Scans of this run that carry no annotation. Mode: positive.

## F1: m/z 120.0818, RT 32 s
STRONG, > 30 % | 120.0805
MEDIUM, 10–30 % | 93.0674
WEAK, ≤ 10 % | 103.0542

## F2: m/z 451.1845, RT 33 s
STRONG, > 30 % | 271.1189,451.1800
MEDIUM, 10–30 % | 113.1172,123.0448,139.0390,178.0859,194.0234,212.0706,212.0860,228.1114,230.0806,245.0399,267.1498,269.1025,271.0910,272.1260,303.0975,313.0134,351.0181
WEAK, ≤ 10 % | 81.0721,85.0642,134.0674,184.1030,185.0622,203.0709,246.0769,313.0804,430.1550

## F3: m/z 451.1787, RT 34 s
STRONG, > 30 % | 271.1206,451.1847
MEDIUM, 10–30 % | 212.0739,272.1239,289.1344
WEAK, ≤ 10 % | 131.0838,143.0416,146.0677,169.0685,175.0983,192.0690,210.8951,226.0948,230.0876,231.0974,241.1012,247.0552,250.0638,257.0243,260.0581,286.1735,366.9883,369.1124,405.7293,409.0504,411.0833,433.1792,449.1244

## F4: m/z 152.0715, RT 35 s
STRONG, > 30 % | 152.0705
MEDIUM, 10–30 % | 137.0285
WEAK, ≤ 10 % | 89.0627,97.0277,99.0200,108.9598,110.0604,111.0804,117.0908,121.0139,123.0443,128.0206,141.0555,142.0517

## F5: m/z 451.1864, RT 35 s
STRONG, > 30 % | 271.1178,451.1814
MEDIUM, 10–30 % | 230.0828,289.1305
WEAK, ≤ 10 % | 115.0528,123.0448,141.0687,147.0678,153.0745,167.0608,181.0953,182.0775,199.1000,204.1047,212.0758,224.0848,230.1119,236.0482,263.0540,265.0645,272.1173,272.1703,290.1396,304.1187,305.0753,317.0751,331.0449,372.9350

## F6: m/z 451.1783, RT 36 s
STRONG, > 30 % | 271.1203,451.1814
MEDIUM, 10–30 % | 151.0378,272.1219
WEAK, ≤ 10 % | 110.0715,147.0687,148.0514,161.0693,165.0589,185.0494,187.0885,189.1145,195.9859,230.0887,232.0863,233.0330,235.0443,235.1096,249.9645,275.1243,289.1376,291.0910,359.0077,370.8939,392.1530,406.1446,416.1959,434.1484

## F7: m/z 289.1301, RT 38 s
STRONG, > 30 % | 230.0809,289.1310
MEDIUM, 10–30 % | 212.0708
WEAK, ≤ 10 % | 89.0364,114.0565,126.0584,131.0464,133.0229,137.0224,139.0449,145.0850,147.0779,151.0359,154.0504,156.0814,172.0537,178.0678,179.0340,183.0726,184.0916,215.0579,218.8772,231.0847,234.0897,239.9371,245.0499,262.0422,273.0956

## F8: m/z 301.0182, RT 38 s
STRONG, > 30 % | 185.0836,186.0903,221.0575,223.0587
MEDIUM, 10–30 % | 152.0649,159.0602,159.0767,184.0721,187.0906,222.0606,301.0174
WEAK, ≤ 10 % | 108.0681,121.0642,123.0451,128.0337,133.0516,146.0629,159.0978,162.0993,169.0634,181.0505,185.0144,190.1286,216.0969,222.1244,235.0867,246.1352,284.0715

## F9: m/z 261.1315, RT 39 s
STRONG, > 30 % | 261.1337
WEAK, ≤ 10 % | 86.0930,99.0440,104.0724,118.0864,125.0574,145.0946,146.9673,160.0941,161.1083,166.0533,198.1346,200.0968,203.0799,213.9728,215.9920,227.1578,228.1669,236.8925,246.0160

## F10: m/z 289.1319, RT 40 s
STRONG, > 30 % | 230.0792,289.1309
WEAK, ≤ 10 % | 101.0778,104.1060,129.0814,130.0365,135.0425,139.0381,140.0219,145.0327,146.0954,153.0280,159.0417,160.0845,185.0779,189.0763,191.0289,202.0863,212.0757,213.0765,222.0215,230.0525,244.1058,252.1243,269.1086,271.1342,272.1476,286.9231

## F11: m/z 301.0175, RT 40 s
STRONG, > 30 % | 185.0838,186.0912,221.0601
MEDIUM, 10–30 % | 222.0581,223.0571,301.0179
WEAK, ≤ 10 % | 86.0929,88.0393,139.0437,144.0690,145.0540,157.0777,158.0611,168.0624,169.0632,179.1147,185.8286,187.0852,189.0460,204.0318,219.0426,220.0517,236.2369,241.1054,242.0445,269.0605,284.1169,299.1464

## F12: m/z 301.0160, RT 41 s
STRONG, > 30 % | 186.0900,221.0575
MEDIUM, 10–30 % | 157.0824,185.0835,219.0429,222.0621,223.0594,301.0169
WEAK, ≤ 10 % | 96.0584,102.0904,123.1131,124.0798,160.0901,164.0521,167.0692,181.0820,184.0921,193.0512,203.0248,204.0302,206.0349,216.9811,221.1263,233.0254,242.0817,267.0993,285.1304,299.1351

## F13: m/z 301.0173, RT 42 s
STRONG, > 30 % | 186.0921,221.0598
MEDIUM, 10–30 % | 185.0819,222.0638,223.0559
WEAK, ≤ 10 % | 98.9749,121.0660,127.0406,138.0896,149.0637,157.0840,160.0891,166.0877,169.0558,184.0768,187.0968,204.0327,220.0455,220.2378,223.1664,230.0775,237.0408,239.1470,253.9873,255.1026,281.1469,283.1516,299.0883

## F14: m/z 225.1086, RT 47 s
STRONG, > 30 % | 225.1077
MEDIUM, 10–30 % | 206.0819
WEAK, ≤ 10 % | 90.9497,113.0591,153.0318,159.0545,167.0841,179.0644,179.0891,180.1097,182.1025,203.0564

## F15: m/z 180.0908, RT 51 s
STRONG, > 30 % | 171.0859,180.0912
MEDIUM, 10–30 % | 77.0569,81.0697,121.0289,125.0969,143.1078,169.0560,173.0117
WEAK, ≤ 10 % | 112.9676,124.0271,126.0833,137.0214,169.0153,169.0884

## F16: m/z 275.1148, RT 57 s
STRONG, > 30 % | 104.0635,126.0670,137.0675,142.0522,145.0722,149.0781,164.0345,177.0377,179.0647,185.0689,197.0755,215.0921,216.1564,229.1136,230.9359,232.1093,235.0870,239.0516,243.0330,245.0249,248.9377,259.1153,262.9683

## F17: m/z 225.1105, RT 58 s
STRONG, > 30 % | 225.1122
MEDIUM, 10–30 % | 152.0743,194.0891
WEAK, ≤ 10 % | 138.0648,142.0519,165.0236,175.0264,179.0194,181.0484,184.0847,192.0612,193.0448,194.9915,197.0786,199.0591,223.0997

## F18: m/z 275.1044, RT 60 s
STRONG, > 30 % | 125.0946,129.0543,133.0300,133.1026,151.0715,154.9328,156.0735,163.1061,165.0995,181.1229,190.0875,197.0804,207.0182,217.1000,219.0033,227.0991,239.0867,241.0741,259.0931,263.0522

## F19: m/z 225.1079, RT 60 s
STRONG, > 30 % | 225.1087
WEAK, ≤ 10 % | 95.0514,95.0836,111.0441,120.0794,121.1014,125.0595,151.0361,167.0558,178.0496,180.0415,180.1457,181.0876,181.1225,187.9629,189.1293,192.0658,200.9490,207.1037,211.0267,222.0664

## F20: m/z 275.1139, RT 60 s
STRONG, > 30 % | 98.9569,115.0885,125.0957,126.0590,132.1045,138.0547,163.0751,180.0402,181.0466,192.0536,209.0705,217.1020,218.0950,228.1241,241.0076,251.9921,257.0310,265.0587,273.1368

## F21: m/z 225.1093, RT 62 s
STRONG, > 30 % | 225.1111
WEAK, ≤ 10 % | 111.0589,120.0160,134.0606,151.0741,155.0338,169.1117,191.1432,192.0711,206.0480,208.0861

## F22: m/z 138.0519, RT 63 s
STRONG, > 30 % | 111.0457,138.0556
MEDIUM, 10–30 % | 109.0669,121.0321
WEAK, ≤ 10 % | 93.0328,95.0861,97.0614,119.0446,124.9914

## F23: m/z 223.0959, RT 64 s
STRONG, > 30 % | 223.0936
MEDIUM, 10–30 % | 95.0484,187.0811,194.0316,197.0762,208.0396,216.0559
WEAK, ≤ 10 % | 96.0814,139.0513,144.1031,149.0163,151.0752,167.0946,169.0160,172.9533,178.0554,180.9470,182.9451,193.0255,207.0707

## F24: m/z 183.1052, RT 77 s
STRONG, > 30 % | 125.0568,133.0298,147.0810,165.0918
MEDIUM, 10–30 % | 93.0650,95.0908,99.0435,109.0662,109.1021,119.0877,123.0800,127.0696,137.0944,139.0517,139.1130,141.0932,155.1042,159.9692,159.9953,161.0619,163.0366,164.0788,165.0566,166.0553,167.1054,178.1223
WEAK, ≤ 10 % | 139.0733

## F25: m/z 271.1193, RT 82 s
STRONG, > 30 % | 271.1199
MEDIUM, 10–30 % | 242.0760
WEAK, ≤ 10 % | 139.0365,141.0483,168.1036,169.0677,181.0789,184.0865,190.9021,190.9658,199.0083,209.0721,219.0561,226.1041,227.1213,228.1305,240.1295,243.0223,250.0196,252.0568

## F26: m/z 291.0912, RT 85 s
STRONG, > 30 % | 123.0448,139.0387
MEDIUM, 10–30 % | 140.0397,147.0463,165.0565,207.0645
WEAK, ≤ 10 % | 91.0538,119.0513,124.0492,127.0371,141.0894,147.0164,148.0472,161.0610,162.0601,163.0358,170.9661,174.0993,179.0668,181.1000,190.0596,195.1019,210.1394,215.0158,219.0189,249.0768,289.1207,289.2728

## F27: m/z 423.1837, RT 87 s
STRONG, > 30 % | 223.0935
MEDIUM, 10–30 % | 139.0392,224.0963,225.1078
WEAK, ≤ 10 % | 125.0585,125.9992,136.0756,146.0443,149.0224,153.0546,167.0433,168.0702,181.0885,199.0201,207.0717,217.0777,221.0788,239.0206,255.0869,259.0200,264.1173,265.1025,271.0077,295.0483,322.0841,375.0318,390.9825,391.9280

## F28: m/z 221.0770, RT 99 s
STRONG, > 30 % | 221.0773
MEDIUM, 10–30 % | 95.0866
WEAK, ≤ 10 % | 126.0317,139.0736,179.0712,181.0489,181.0975,190.0677,191.9749,198.9491,210.0466

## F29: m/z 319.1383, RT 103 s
STRONG, > 30 % | 319.1347
MEDIUM, 10–30 % | 197.0784
WEAK, ≤ 10 % | 146.9837,147.0658,149.0436,151.0761,155.0618,161.0629,178.0598,181.0449,189.1163,194.0616,198.0838,199.0770,211.0281,227.0412,232.0727,247.0885,248.0729,251.0935,257.0901,261.1342,266.9688,268.0211,281.1088,303.0996,303.1409,317.1745

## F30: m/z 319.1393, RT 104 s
STRONG, > 30 % | 319.1378
MEDIUM, 10–30 % | 261.1343
WEAK, ≤ 10 % | 87.0568,109.0632,138.0275,153.0510,176.9583,181.0902,194.1239,195.0607,196.0422,197.0850,211.0797,213.0785,214.0775,219.0415,221.1451,244.0190,247.0605,254.1724,264.0991,275.0607,281.1028,299.0458,303.1530,308.1070,310.1702,317.1576

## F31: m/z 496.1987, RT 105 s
STRONG, > 30 % | 185.0804
MEDIUM, 10–30 % | 153.0534,308.1659,347.1345
WEAK, ≤ 10 % | 137.0665,140.0278,154.0631,165.0583,169.0466,170.0288,170.0570,179.0586,186.0864,205.0720,227.0777,232.0062,235.0986,237.1091,247.0253,251.0824,251.1259,271.1289,271.1569,281.1023,323.0910,336.1448,436.7003,493.1754

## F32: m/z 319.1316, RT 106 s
STRONG, > 30 % | 319.1355
MEDIUM, 10–30 % | 178.0659,197.0775,303.1516
WEAK, ≤ 10 % | 137.0617,151.0766,166.0377,166.0977,180.0894,181.0924,182.0507,186.0803,198.0780,202.1824,204.0727,216.0113,221.0696,229.0063,230.0019,246.0388,259.0860,267.1705,268.0454,269.0561,273.0617,281.1041,301.1387,317.1534

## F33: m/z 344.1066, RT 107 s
STRONG, > 30 % | 185.0809
MEDIUM, 10–30 % | 153.0543,154.0617,193.0527
WEAK, ≤ 10 % | 79.0155,112.0515,125.0577,127.0416,139.0361,142.0254,147.0445,149.0293,163.0437,170.0558,181.0498,182.0495,206.0776,213.0476,236.0696,247.0603,263.1057,268.0721,293.1064,314.0150,315.0381,327.1024,342.2381,342.2649

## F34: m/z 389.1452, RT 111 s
STRONG, > 30 % | 389.1440
MEDIUM, 10–30 % | 221.0814,244.1000,387.1469
WEAK, ≤ 10 % | 95.0444,123.0067,123.0440,137.0593,151.0331,154.0592,157.0808,189.1194,191.0563,193.0827,205.0932,207.1009,212.0817,216.1136,229.1947,255.1497,271.8454,301.0770,338.0471,339.1002,344.0867,357.0997,361.1316,387.2051

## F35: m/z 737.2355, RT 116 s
STRONG, > 30 % | 498.1481,501.1574
MEDIUM, 10–30 % | 185.0811,256.1186,259.0649,296.0560,313.0596,389.1357,403.0871,499.1540,533.0909,535.1378,646.6216
WEAK, ≤ 10 % | 237.0301,254.0626,267.0367,268.0681,273.0168,286.1088,325.1657,333.0519,495.5803,500.2488,501.0553,502.1621,513.1442,517.1352,644.4055

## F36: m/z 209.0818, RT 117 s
STRONG, > 30 % | 84.0800,114.0625,121.0675,123.0788,125.9877,150.0531,153.0950,154.0405,163.0416,164.0526,165.1474,166.0826,178.0604,179.0344,181.0420,191.1163,194.0576,199.0309,199.0846

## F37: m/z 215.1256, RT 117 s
STRONG, > 30 % | 215.1251
WEAK, ≤ 10 % | 82.0651,95.0481,109.1065,115.0069,131.0474,134.0722,139.0757,141.0934,145.0338,149.0401,151.0169,151.0743,161.0964,163.0685,167.0682,167.1103,168.0702,173.0164,174.0227,181.0894,185.0782,188.0684,190.0896,196.1019,197.1230,198.1494,199.1011

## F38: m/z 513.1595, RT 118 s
STRONG, > 30 % | 513.1609
MEDIUM, 10–30 % | 251.1275,283.1176,323.1441,325.1642
WEAK, ≤ 10 % | 107.0468,147.0408,167.0662,207.0606,211.0440,211.0732,214.0603,215.1034,218.9892,225.0652,255.1175,270.0826,297.1322,309.1679,315.1988,329.0797,349.1347,363.0577,446.1539,451.1385,453.1834,493.2994,511.2556

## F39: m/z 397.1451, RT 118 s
STRONG, > 30 % | 209.0734,234.0856,397.1487
MEDIUM, 10–30 % | 86.0865,167.0773,168.0636,268.0703,330.1151,379.0885,395.1291
WEAK, ≤ 10 % | 87.0464,115.0743,181.0827,183.0189,185.0795,193.1399,195.1174,210.9936,211.0572,211.0973,213.1099,220.0344,241.0590,328.1234,333.1097,343.1443,388.1317,395.0812

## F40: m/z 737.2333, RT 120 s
STRONG, > 30 % | 498.1486,498.6515
MEDIUM, 10–30 % | 185.0815,499.1483,501.1589,517.1212
WEAK, ≤ 10 % | 87.0443,133.0450,170.0590,184.0515,186.0709,209.0770,223.0531,237.0308,262.1690,268.0714,284.0778,308.1322,317.1230,351.0976,385.0807,427.0890,445.0842,499.6538,500.1485,502.1607,518.1251,535.1318

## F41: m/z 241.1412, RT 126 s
STRONG, > 30 % | 241.1427
MEDIUM, 10–30 % | 179.1043
WEAK, ≤ 10 % | 95.0437,126.0587,139.1096,140.0344,143.0950,147.1185,156.0067,159.0664,163.0734,163.1377,169.0929,176.0661,178.1220,194.0504,196.0632,209.0383,213.1162,217.0144,219.0624,223.1332,225.1864,228.0132

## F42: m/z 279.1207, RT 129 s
STRONG, > 30 % | 279.1218
MEDIUM, 10–30 % | 259.0798
WEAK, ≤ 10 % | 85.0226,85.0668,123.0663,127.1250,133.0889,144.9733,163.0703,171.0720,174.0463,178.0573,181.0493,181.0811,184.9704,185.0447,189.0534,221.1594,228.0925,231.1306,232.0850,247.0797,261.1291,263.1357,268.0664,270.1111,277.1137,277.1821

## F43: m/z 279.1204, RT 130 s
STRONG, > 30 % | 279.1205
WEAK, ≤ 10 % | 76.0401,151.0770,153.0570,163.1319,171.0971,173.0929,174.9759,180.0384,184.0418,193.0508,202.2161,205.0239,208.0577,210.0541,213.1396,216.0651,226.0407,243.0387,243.1188,243.2044,245.0595,245.1589,246.2324,253.1626,259.0718,268.0888,272.0741

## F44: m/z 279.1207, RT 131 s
STRONG, > 30 % | 279.1212
WEAK, ≤ 10 % | 85.0291,86.0963,99.0830,107.0862,119.0865,125.0095,143.1084,166.0290,169.0378,171.1058,181.0916,204.0681,211.0963,220.0802,225.1596,233.0934,238.0805,243.1242,244.0764,249.1145,253.0630,255.0002,257.0877,263.1353,266.0650,269.1223,277.1070

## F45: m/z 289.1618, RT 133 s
STRONG, > 30 % | 289.1624
MEDIUM, 10–30 % | 137.0591
WEAK, ≤ 10 % | 83.0419,95.0541,123.0768,127.0336,141.0892,151.0432,153.0033,164.0692,188.0795,192.1081,195.0996,201.0684,205.0857,209.1526,211.0763,213.1077,215.0583,219.1034,222.0838,246.0166,254.0303,259.1128,260.1627,268.0561,273.1864,287.1715

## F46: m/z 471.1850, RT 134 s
STRONG, > 30 % | 471.1859
MEDIUM, 10–30 % | 209.0786,243.0844,469.1726
WEAK, ≤ 10 % | 79.0592,89.0644,123.0484,155.0695,181.0495,185.0371,209.0443,211.0952,215.0618,218.0187,233.0720,241.1385,281.0543,283.0779,283.1039,283.1471,293.1154,307.0856,317.0705,371.1274,409.1583,412.3030,441.1744,469.2412

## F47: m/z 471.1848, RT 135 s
STRONG, > 30 % | 471.1817
MEDIUM, 10–30 % | 234.0867,469.1671
WEAK, ≤ 10 % | 169.0520,181.0459,181.0837,183.0584,185.0483,191.0698,201.0391,203.0588,206.8072,210.0861,215.0381,215.0599,233.1270,235.0984,243.0917,248.1254,259.0824,267.1566,281.1341,283.1568,289.1548,417.1844,437.2264,441.1730,469.2137

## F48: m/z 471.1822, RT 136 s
STRONG, > 30 % | 471.1848
MEDIUM, 10–30 % | 234.0836
WEAK, ≤ 10 % | 86.1051,140.0481,155.0683,185.0392,203.0523,209.0770,219.0570,232.0691,235.0910,239.1492,243.0890,265.1558,281.1329,283.1581,295.1183,305.1004,311.1008,311.1275,377.1414,402.0860,425.1499,433.1559,440.1811,441.1692,465.2882,469.1715

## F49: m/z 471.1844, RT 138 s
STRONG, > 30 % | 471.1861
MEDIUM, 10–30 % | 234.0839,235.0895,259.0810,468.1929,469.2011
WEAK, ≤ 10 % | 120.0759,123.0460,137.0958,173.0730,183.0319,183.0653,185.0415,187.1341,201.0378,205.1265,219.0574,239.0691,243.0704,245.1268,263.0752,265.0685,268.1733,281.1376,317.0726,442.1728,456.1612,469.2786

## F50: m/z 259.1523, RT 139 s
STRONG, > 30 % | 259.1524
MEDIUM, 10–30 % | 161.0353
WEAK, ≤ 10 % | 85.0276,97.0642,125.0599,128.0577,134.0729,137.0975,143.1061,177.0166,181.0811,189.0898,191.8502,193.0422,195.1379,198.0482,202.0574,205.0863,206.1067,211.1314,214.0688,215.1031,221.1151,223.1324,225.1490,235.0476,243.1198,256.0721

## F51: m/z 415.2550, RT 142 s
STRONG, > 30 % | 89.0607,133.0863,177.1137
MEDIUM, 10–30 % | 233.0742,371.2296,413.2114
WEAK, ≤ 10 % | 90.0627,99.0463,125.0480,134.0919,143.0685,167.0694,175.0362,179.1150,213.0444,216.0751,221.1363,229.1234,235.1311,239.0615,249.0654,250.0794,264.0446,267.0724,270.1423,325.1393,327.1058,413.1482
